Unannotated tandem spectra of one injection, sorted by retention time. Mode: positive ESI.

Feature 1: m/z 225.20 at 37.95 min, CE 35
100.07(100.00) 143.16(8.76) 101.18(6.81) 83.05(4.03).

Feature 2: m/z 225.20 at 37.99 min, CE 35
100.03(100.00) 143.14(8.56) 101.13(5.83) 83.07(4.32).

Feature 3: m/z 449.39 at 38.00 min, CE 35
225.22(100.00).

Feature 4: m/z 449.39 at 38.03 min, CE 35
225.24(100.00).

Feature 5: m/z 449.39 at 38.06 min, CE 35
225.32(100.00).

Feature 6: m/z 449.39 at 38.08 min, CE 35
225.24(100.00).

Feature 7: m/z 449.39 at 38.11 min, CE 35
225.32(100.00).

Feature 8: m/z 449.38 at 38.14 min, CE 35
225.24(100.00).

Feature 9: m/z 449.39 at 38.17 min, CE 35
225.25(100.00).

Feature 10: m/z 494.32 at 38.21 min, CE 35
184.11(100.00) 476.35(72.12).

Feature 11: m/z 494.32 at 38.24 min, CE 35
184.05(100.00) 476.35(77.39).

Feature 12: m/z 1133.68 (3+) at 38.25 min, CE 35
797.06(100.00) 1806.48(59.52) 1749.27(47.49) 1080.09(45.04) 1023.67(44.97) 988.12(44.68) 825.42(43.70) 931.67(43.46) 753.66(43.29) 1424.20(38.09) 1172.45(30.20) 1750.06(28.59) 1537.55(28.08) 1353.33(25.32) 1115.93(25.07) 1240.11(24.21) 1650.63(21.50) 826.11(21.29) 874.96(20.21) 1169.34(20.06) 816.49(18.24) 1807.51(18.10).

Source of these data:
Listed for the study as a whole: Physcomitrium patens, blank sample
Instrument: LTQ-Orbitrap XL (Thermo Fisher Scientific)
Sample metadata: tissue: gametophore; treatment: control; organism: Physcomitrium patens
Project: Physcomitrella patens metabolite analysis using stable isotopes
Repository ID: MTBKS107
